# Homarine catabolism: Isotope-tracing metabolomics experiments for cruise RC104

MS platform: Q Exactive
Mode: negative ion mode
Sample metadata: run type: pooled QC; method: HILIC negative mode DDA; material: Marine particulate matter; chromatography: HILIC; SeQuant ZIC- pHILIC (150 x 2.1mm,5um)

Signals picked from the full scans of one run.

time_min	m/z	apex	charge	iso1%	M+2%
11.33	242.0796	1.8e4	-	-	-
11.33	118.9506	1.2e4	-	-	-
11.35	166.9271	7.8e4	-	-	-
11.35	150.9495	6.2e4	-	-	-
11.35	119.9458	4.0e4	-	-	-
11.35	174.8263	3.2e4	-	-	-
11.35	152.9468	2.9e4	-	-	-
11.35	168.9243	2.7e4	-	-	-
11.35	224.9182	2.4e4	-	-	-
11.35	105.9882	1.9e4	-	-	-
11.37	212.0549	7.4e4	-	-	-
11.37	257.8192	3.2e4	-	-	-
11.37	115.0389	3.2e4	-	-	-
11.37	182.9049	1.6e4	-	-	-
11.37	96.9105	1.4e4	-	-	-
11.40	99.9245	2.8e4	-	-	-
11.42	214.0809	1.0e5	-	-	-
11.42	318.0959	9.2e4	-	-	-
11.42	71.0126	3.8e4	-	-	-
11.44	96.9761	9.8e4	-	-	-
11.44	94.9630	4.7e4	-	-	-
11.44	122.0348	4.7e4	-	-	-
11.44	256.0953	2.6e4	-	-	-
11.44	98.9478	2.6e4	-	-	-
11.44	197.0215	2.4e4	-	-	-
11.44	165.0397	2.0e4	-	-	-
11.44	100.0392	1.9e4	-	-	-
11.44	108.0555	1.7e4	-	-	-
11.44	189.0774	1.6e4	-	-	-
11.44	172.0620	1.5e4	-	-	-
11.44	94.9126	1.3e4	-	-	-
11.44	152.0455	1.3e4	-	-	-
11.46	116.9274	9.5e4	-	-	-
11.46	171.0056	8.2e4	-	-	-
11.46	211.2805	3.1e4	-	-	-
11.46	141.0033	1.3e4	-	-	-
11.49	88.0391	9.9e4	-	-	-
11.49	134.9595	4.5e4	-	-	-
11.49	154.9464	4.1e4	-	-	-
11.49	235.9534	3.8e4	-	-	-
11.49	96.9836	3.3e4	-	-	-
11.49	113.0232	3.1e4	-	-	-
11.49	128.0342	2.4e4	-	-	-
11.49	129.0546	2.2e4	-	-	-
11.49	140.9183	1.7e4	-	-	-
11.49	157.0609	1.6e4	-	-	-
11.49	92.9277	1.5e4	-	-	-
11.49	129.9586	1.4e4	-	-	-
11.51	96.9762	1.1e5	-	-	-
11.51	97.9719	3.6e4	-	-	-
11.51	242.0515	2.9e4	-	-	-
11.51	232.9241	1.3e4	-	-	-
11.53	150.9372	2.7e4	-	-	-
11.53	98.9728	2.2e4	-	-	-
11.53	143.0340	1.9e4	-	-	-
11.53	187.0608	1.5e4	-	-	-
11.53	173.9567	1.5e4	-	-	-
11.53	117.9275	1.4e4	-	-	-
11.55	61.0008	8.5e4	-	-	-
11.55	95.9749	7.2e4	-	-	-
11.55	194.9052	2.2e4	-	-	-
11.55	152.9703	1.5e4	-	-	-
11.57	94.9734	1.5e4	-	-	-
11.59	145.0510	8.5e4	-	-	-
11.59	134.0349	5.2e4	-	-	-
11.59	157.0511	4.8e4	-	-	-
11.59	171.0669	3.8e4	-	-	-
11.59	163.9865	2.4e4	-	-	-
11.59	119.0239	1.6e4	-	-	-
11.59	156.0558	1.4e4	-	-	-
11.61	212.0943	1.0e5	-	-	-
11.61	188.9537	4.9e4	-	-	-
11.61	174.9403	4.1e4	-	-	-
11.61	138.0663	2.9e4	-	-	-
11.61	79.9561	2.5e4	-	-	-
11.61	121.0396	2.4e4	-	-	-
11.61	134.0713	2.1e4	-	-	-
11.61	177.0775	1.9e4	-	-	-
11.61	94.9853	1.6e4	-	-	-
11.61	125.0033	1.5e4	-	-	-
11.61	211.0667	1.5e4	-	-	-
11.61	255.9659	1.3e4	-	-	-
11.61	62.9993	1.2e4	-	-	-
11.63	211.2807	4.3e4	-	-	-
11.63	212.8729	4.2e4	-	-	-
11.63	171.1383	1.8e4	-	-	-
11.65	198.9556	3.4e4	-	-	-
11.65	212.0173	3.0e4	-	-	-
11.65	149.0460	1.8e4	-	-	-
11.65	212.1230	1.8e4	-	-	-
11.65	100.0028	1.6e4	-	-	-
11.65	138.0301	1.4e4	-	-	-
11.65	132.9932	1.2e4	-	-	-
11.68	190.9743	5.5e4	-	-	-
11.68	61.0168	2.7e4	-	-	-
11.68	195.0504	1.5e4	-	-	-
11.70	166.0535	6.2e4	-	-	-
11.73	235.1211	1.6e4	-	-	-
11.75	191.0555	2.1e4	-	-	-
11.75	356.8941	1.7e4	-	-	-
